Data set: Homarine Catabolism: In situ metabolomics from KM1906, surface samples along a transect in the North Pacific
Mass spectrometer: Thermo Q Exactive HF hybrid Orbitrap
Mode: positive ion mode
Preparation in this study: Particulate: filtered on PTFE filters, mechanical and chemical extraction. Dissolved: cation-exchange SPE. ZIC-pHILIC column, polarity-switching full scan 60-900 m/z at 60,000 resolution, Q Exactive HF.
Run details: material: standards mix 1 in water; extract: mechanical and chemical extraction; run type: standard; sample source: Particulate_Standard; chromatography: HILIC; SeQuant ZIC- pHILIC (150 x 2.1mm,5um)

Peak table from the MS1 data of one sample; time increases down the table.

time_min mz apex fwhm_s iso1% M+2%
6.55 100.025 3.8e4 37 - -
6.55 196.081 2.6e4 5 - -
6.55 184.108 2.6e4 7 - -
6.56 199.054 2.7e4 7 - -
6.56 125.082 2.6e4 35 - -
6.58 248.170 8.0e4 106 - -
6.58 227.299 3.0e4 12 - -
6.59 314.147 3.3e4 22 - -
6.59 165.071 3.1e4 20 - -
6.59 383.086 2.9e4 18 - -
6.59 145.108 2.9e4 6 - -
6.59 149.117 2.6e4 18 - -
6.59 485.146 2.5e4 21 - -
6.59 123.117 2.4e4 26 - -
6.59 503.103 2.4e4 13 - -
6.61 275.099 3.3e4 20 - -
6.61 194.022 2.8e4 15 - -
6.62 135.028 9.5e4 26 - -
6.62 61.011 7.8e4 13 - -
6.62 100.025 4.8e4 8 - -
6.62 388.190 3.2e4 13 - -
6.62 250.051 3.0e4 28 - -
6.64 213.054 4.5e4 33 - -
6.64 262.144 2.8e4 41 - -
6.64 158.081 2.5e4 26 - -
6.64 125.096 2.4e4 36 - -
6.65 151.058 7.2e4 30 - -
6.65 273.127 3.9e4 5 - -
6.65 213.094 2.4e4 27 - -
6.65 153.091 2.4e4 24 - -
6.68 122.547 3.2e4 13 - -
6.68 167.107 3.0e4 12 - -
6.70 445.097 7.5e4 25 - -
6.70 210.079 5.2e4 50 - -
6.70 242.223 4.6e4 28 - -
6.70 191.164 3.6e4 17 - -
6.70 317.154 2.8e4 4 - -
6.72 246.243 3.3e4 10 - -
6.72 110.060 3.2e4 8 - -
6.72 340.394 2.6e4 12 - -
6.73 145.099 5.2e4 24 - -
6.73 384.358 5.1e4 38 - -
6.73 172.097 4.3e4 40 - -
6.73 371.327 4.2e4 68 - -
6.73 230.175 3.4e4 5 - -
6.73 108.058 3.1e4 5 - -
6.73 438.379 3.0e4 8 - -
6.73 145.985 2.5e4 47 - -
6.75 87.027 9.5e4 32 - -
6.75 94.546 8.4e4 7 - -
6.75 254.081 4.9e4 15 - -
6.75 228.036 3.9e4 30 - -
6.75 133.099 3.0e4 26 - -
6.75 142.004 2.6e4 25 - -
6.76 334.118 7.5e4 19 - -
6.76 96.056 6.1e4 15 - -
6.76 99.056 4.9e4 46 - -
6.76 85.051 4.9e4 11 - -
6.76 178.123 4.5e4 18 - -
6.76 106.053 4.3e4 12 - -
6.76 97.051 4.1e4 6 - -
6.76 103.051 3.4e4 23 - -
6.78 97.040 8.6e4 12 - -
6.78 229.199 4.4e4 23 - -
6.78 109.102 3.6e4 24 - -
6.78 165.071 3.5e4 7 - -
6.78 108.081 3.5e4 35 - -
6.78 205.086 2.7e4 40 - -
6.78 159.149 2.4e4 10 - -
6.79 335.110 5.6e4 17 - -
6.79 95.086 4.7e4 70 - -
6.79 680.480 4.0e4 7 - -
6.79 122.060 3.7e4 8 - -
6.79 110.072 3.5e4 15 - -
6.79 411.989 3.3e4 6 - -
6.79 65.027 3.0e4 7 - -
6.79 73.532 2.4e4 5 - -
6.81 173.128 7.4e4 52 - -
6.81 420.332 2.5e4 8 - -
6.82 61.011 8.2e4 14 - -
6.82 140.143 6.1e4 38 - -
6.82 247.072 5.6e4 23 - -
6.82 152.062 4.6e4 28 - -
6.82 330.264 3.7e4 10 - -
6.82 70.041 3.2e4 11 - -
6.82 229.072 3.0e4 7 - -
6.84 109.076 4.1e4 31 - -
6.84 536.165 3.1e4 17 - -
6.84 84.056 3.0e4 7 - -
6.84 72.045 2.8e4 8 - -
6.85 234.185 4.9e4 26 - -
6.85 89.108 4.0e4 40 - -
6.87 133.099 5.2e4 23 - -
6.87 391.097 4.4e4 14 - -
6.87 107.061 4.2e4 15 - -
6.88 208.042 1.2e5 19 - -
6.88 288.130 8.7e4 21 - -
6.88 227.303 7.2e4 19 - -
6.88 373.164 6.3e4 21 - -
6.88 233.112 4.6e4 6 - -
6.88 146.109 4.4e4 18 - -
6.88 243.121 4.3e4 17 - -
6.88 384.403 4.3e4 5 - -
6.88 167.093 3.9e4 8 - -
6.88 129.102 3.8e4 9 - -
6.88 127.087 3.7e4 20 - -
6.88 184.714 3.7e4 21 - -
6.88 151.096 3.5e4 19 - -
6.90 95.050 7.6e4 12 - -
6.90 148.043 6.7e4 23 - -
6.90 340.267 5.8e4 4 - -
6.90 417.134 5.5e4 19 - -
6.90 123.055 4.7e4 21 - -
6.90 102.128 3.8e4 119 - -
6.90 170.154 3.1e4 4 - -
6.90 124.009 2.7e4 11 - -
6.91 87.056 4.4e4 23 - -
6.91 122.547 3.6e4 5 - -
6.93 75.100 1.1e5 56 - -
6.93 183.417 3.6e4 20 - -
6.93 158.081 3.3e4 22 - -
6.94 77.073 1.1e5 19 - -
6.94 69.071 9.3e4 26 - -
6.94 84.081 6.2e4 21 - -
6.94 572.159 5.2e4 9 - -
6.94 289.123 4.7e4 19 - -
6.94 317.154 4.2e4 15 - -
6.94 144.077 3.4e4 6 - -
6.96 362.105 1.0e5 23 - -
6.96 329.280 7.3e4 62 - -
6.96 399.145 5.0e4 25 - -
6.97 117.103 6.3e4 11 - -
6.97 76.111 4.0e4 9 - -
6.97 680.480 3.1e4 14 - -
6.97 97.065 2.8e4 18 - -
6.97 172.152 2.7e4 18 - -
6.99 159.030 4.2e4 19 - -
6.99 230.119 3.2e4 5 - -
6.99 101.060 2.8e4 14 - -
7.00 74.061 8.0e4 133 - -
7.00 120.056 3.6e4 10 - -
7.00 93.045 3.3e4 20 - -
7.02 427.140 6.0e4 47 - -
7.02 73.065 4.1e4 49 - -
7.02 199.053 3.3e4 14 - -
7.03 178.123 4.9e4 19 - -
7.03 89.060 3.5e4 10 - -
7.03 126.066 3.0e4 12 - -
7.03 294.206 2.9e4 6 - -
7.05 265.070 1.1e5 24 - -
7.05 236.124 8.8e4 29 - -
7.05 370.234 5.8e4 11 - -
7.05 277.151 5.1e4 7 - -
7.05 106.050 5.1e4 33 - -
7.05 313.176 2.7e4 9 - -
7.05 246.107 2.7e4 15 - -
7.05 87.094 2.5e4 7 - -
7.05 344.299 2.5e4 7 - -
7.06 95.049 5.6e4 4 - -
7.06 150.027 5.3e4 65 - -
7.06 227.212 5.1e4 116 - -
7.06 95.019 3.0e4 17 - -
7.09 239.149 3.3e4 7 - -
7.09 105.034 3.0e4 16 - -
7.09 185.173 3.0e4 15 - -
7.11 96.056 3.1e4 5 - -
7.11 170.154 2.8e4 9 - -
7.11 464.374 2.7e4 8 - -
7.12 89.071 6.0e4 91 - -
7.12 243.207 2.6e4 6 - -
7.14 98.072 1.1e5 9 - -
7.14 166.086 8.5e4 5 - -
7.14 73.077 6.4e4 9 - -
7.14 288.289 5.0e4 19 - -
7.14 101.071 4.7e4 12 - -
7.14 208.169 3.4e4 12 - -
7.14 316.284 2.6e4 6 - -
7.14 708.512 2.6e4 7 - -
7.14 230.175 2.5e4 9 - -
7.14 198.128 2.5e4 6 - -
7.15 66.035 4.1e4 14 - -
7.15 100.040 3.7e4 17 - -
7.15 236.074 3.7e4 14 - -
7.15 120.081 2.4e4 14 - -
7.17 157.170 5.2e4 8 - -
7.17 233.112 4.3e4 17 - -
7.17 334.310 3.5e4 7 - -
7.17 158.117 3.2e4 6 - -
7.17 73.532 3.0e4 17 - -
7.17 229.072 2.5e4 6 - -
7.18 147.080 4.1e4 22 - -
7.18 108.045 2.9e4 11 - -
7.18 128.107 2.9e4 9 - -
7.20 94.546 1.2e5 15 - -
7.20 200.122 8.0e4 22 - -
7.20 216.095 5.2e4 39 - -
7.20 355.073 3.8e4 14 - -
7.20 330.264 3.1e4 12 - -
7.21 177.033 9.7e4 78 - -
7.21 190.050 5.9e4 38 - -
7.21 178.986 4.2e4 29 - -
7.21 77.039 3.6e4 23 - -
7.21 332.185 3.1e4 15 - -
7.21 156.991 3.0e4 8 - -
7.21 186.185 2.5e4 11 - -
7.23 411.989 4.1e4 14 - -
7.23 170.118 3.7e4 19 - -
7.23 155.107 3.3e4 8 - -
7.23 188.128 2.4e4 10 - -
7.24 164.136 4.6e4 20 - -
7.24 314.147 3.8e4 14 - -
7.24 316.188 3.8e4 8 - -
7.26 217.089 5.1e4 32 - -
7.26 89.108 4.2e4 14 - -
7.26 125.096 3.9e4 13 - -
7.27 357.098 5.4e4 25 - -
7.27 118.154 4.5e4 5 - -
7.27 144.077 3.9e4 16 - -
7.27 102.128 3.7e4 5 - -
7.29 189.087 8.3e4 25 - -
7.29 125.107 7.3e4 33 - -
7.30 147.076 3.9e4 18 - -
7.32 105.034 4.4e4 5 - -
7.32 111.056 4.1e4 24 - -
7.33 201.030 4.6e4 10 - -
7.33 89.060 3.8e4 16 - -
7.33 62.982 3.3e4 23 - -
7.35 371.327 5.0e4 13 - -
7.36 157.170 3.7e4 7 - -
7.39 165.071 8.9e4 16 - -
7.39 195.088 5.7e4 26 - -
7.39 83.015 4.6e4 14 - -
7.39 118.123 3.3e4 4 - -
7.41 117.754 1.1e5 21 - -
7.41 94.546 1.1e5 5 - -
7.41 118.420 9.4e4 10 - -
7.41 95.050 8.1e4 21 - -
7.41 193.002 4.8e4 41 - -
7.42 102.034 1.2e5 55 - -
7.42 275.091 9.3e4 19 - -
7.42 227.212 6.9e4 10 - -
7.42 159.030 5.6e4 12 - -
7.44 75.100 1.1e5 71 - -
7.44 107.071 7.5e4 16 - -
7.45 84.012 7.0e4 44 - -
7.45 142.123 5.2e4 98 - -
7.45 170.027 5.1e4 7 - -
7.48 161.096 8.3e4 22 - -
7.50 315.300 8.5e4 15 - -
7.50 290.269 8.5e4 15 - -
7.50 294.952 6.7e4 27 - -
7.50 109.101 5.9e4 21 - -
7.51 382.130 1.2e5 12 - -
7.51 227.303 1.1e5 25 - -
7.51 73.533 8.9e4 5 - -
7.51 105.045 8.5e4 22 - -
7.51 191.111 8.3e4 31 - -
7.51 215.088 7.0e4 5 - -
7.51 391.961 6.1e4 19 - -
7.51 436.343 5.8e4 6 - -
7.51 147.080 5.6e4 23 - -
7.51 313.996 4.7e4 39 - -
7.53 278.995 9.0e4 38 - -
7.53 60.082 7.4e4 18 - -
7.54 241.155 1.2e5 19 - -
7.54 118.154 1.1e5 7 - -
7.54 60.058 7.8e4 14 - -
7.56 259.147 1.2e5 76 - -
7.56 358.201 5.7e4 9 - -
7.56 203.907 5.6e4 11 - -
7.57 261.121 1.0e5 53 - -
7.57 112.051 7.9e4 4 - -
7.60 110.072 3.9e4 24 - -
7.62 384.109 6.2e4 13 - -
7.62 162.022 4.8e4 9 - -
7.64 191.111 8.3e4 76 - -
7.67 289.248 3.8e4 19 - -
7.67 123.055 3.7e4 6 - -
7.67 400.887 2.8e4 16 - -
7.69 131.118 4.9e4 24 - -
7.69 90.092 4.8e4 40 - -
7.69 228.232 4.6e4 27 - -
7.69 166.050 4.3e4 37 - -
7.69 114.111 4.3e4 6 - -
7.69 62.982 3.5e4 14 - -
7.69 388.212 3.2e4 29 - -
7.69 142.004 2.8e4 21 - -
7.71 198.185 5.3e4 42 - -
7.71 233.158 4.7e4 15 - -
7.71 241.003 4.4e4 18 - -
7.71 411.989 4.3e4 10 - -
7.71 436.342 3.9e4 52 - -
7.71 63.064 2.6e4 13 - -
7.72 391.960 5.1e4 18 - -
7.72 172.097 4.9e4 11 - -
7.72 227.301 4.5e4 13 - -
7.72 203.139 4.4e4 25 - -
7.72 189.114 4.2e4 13 - -
7.72 226.108 3.6e4 19 - -
7.72 193.154 3.3e4 8 - -
7.72 201.018 3.2e4 5 - -
7.72 167.093 3.0e4 25 - -
7.72 227.200 2.9e4 15 - -
7.72 100.040 2.9e4 25 - -
7.74 125.090 6.6e4 29 - -
7.74 114.066 4.3e4 28 - -
7.74 111.056 3.8e4 7 - -
7.74 708.512 2.4e4 17 - -
7.75 87.064 2.9e4 15 - -
7.77 101.025 3.9e4 22 - -
7.77 196.097 2.4e4 5 - -
7.78 140.021 2.7e4 15 - -
7.78 170.154 2.5e4 11 - -
7.78 145.985 2.4e4 18 - -
7.81 140.143 3.0e4 22 - -
7.81 116.002 2.9e4 18 - -
7.81 166.086 2.7e4 14 - -
7.81 366.373 2.7e4 13 - -
7.83 316.188 3.5e4 24 - -
7.84 170.117 3.2e4 20 - -
7.86 225.021 4.3e4 5 - -
7.86 169.122 2.7e4 13 - -
7.86 196.080 2.7e4 14 - -
7.86 316.285 2.4e4 15 - -
7.86 211.108 2.4e4 11 - -
7.87 95.050 7.7e4 24 - -
7.87 396.916 3.2e4 24 - -
7.89 88.051 4.0e4 47 - -
7.89 167.107 2.6e4 17 - -
7.89 97.065 2.4e4 6 - -
7.90 76.076 6.3e4 23 - -
7.90 180.102 2.6e4 7 - -
7.92 464.374 2.9e4 12 - -
7.92 85.077 2.5e4 18 - -
7.92 352.909 2.4e4 12 - -
7.93 106.053 3.9e4 30 - -
7.93 236.073 3.8e4 20 - -
7.95 105.068 7.3e4 6 - -
7.95 196.064 3.2e4 16 - -
7.95 221.074 3.1e4 9 - -
7.95 663.454 2.4e4 16 - -
7.96 357.098 4.4e4 25 - -
7.96 340.348 3.2e4 22 - -
7.96 198.128 2.5e4 12 - -
7.96 239.149 2.4e4 16 - -
7.98 157.028 4.1e4 28 - -
7.98 199.041 3.4e4 20 - -
7.99 230.140 6.4e4 93 - -
7.99 425.267 3.2e4 16 - -
7.99 107.086 2.7e4 23 - -
7.99 153.077 2.6e4 11 - -
8.01 220.133 7.1e4 68 - -
8.01 105.034 4.7e4 91 - -
8.01 188.128 3.3e4 25 - -
8.02 118.035 2.8e4 18 - -
8.04 177.069 4.6e4 26 - -
8.04 427.141 3.7e4 14 - -
8.04 104.127 2.6e4 6 - -
8.04 104.347 2.6e4 10 - -
8.04 224.106 2.6e4 15 - -
8.05 227.212 4.6e4 71 - -
8.05 157.170 4.5e4 48 - -
8.05 413.124 4.3e4 19 - -
8.05 129.102 3.7e4 51 - -
8.05 400.112 3.1e4 17 - -
8.05 235.080 2.7e4 10 - -
8.07 167.068 3.4e4 64 - -
8.07 128.107 2.5e4 23 - -
8.08 182.048 5.8e4 15 - -
8.08 66.035 2.9e4 62 - -
8.08 154.123 2.5e4 10 - -
8.08 60.082 2.3e4 7 - -
8.10 143.004 4.4e4 27 - -
8.10 89.108 3.6e4 6 - -
8.10 122.097 3.3e4 31 - -
8.10 167.047 2.9e4 23 - -
8.10 332.186 2.7e4 7 - -
8.11 208.093 8.9e4 17 - -
8.11 80.948 4.8e4 18 - -
8.11 182.077 3.7e4 35 - -
8.13 244.264 2.7e4 28 - -
8.14 457.115 1.0e5 16 - -
8.14 263.135 6.4e4 21 - -
8.14 159.113 4.7e4 26 - -
8.14 329.280 4.7e4 48 - -
8.14 140.021 3.0e4 7 - -
8.14 213.093 2.6e4 7 - -
8.16 178.986 3.6e4 29 - -
8.16 229.072 3.5e4 55 - -
8.16 87.056 3.3e4 63 - -
8.16 103.992 3.2e4 20 - -
8.16 316.188 3.0e4 4 - -
8.16 340.268 2.6e4 34 - -
8.16 125.096 2.4e4 19 - -
8.17 105.077 7.9e4 22 - -
8.17 95.050 7.3e4 5 - -
8.17 142.004 3.5e4 34 - -
8.17 284.294 3.3e4 34 - -
8.17 122.060 2.6e4 13 - -
8.19 85.051 5.0e4 5 - -
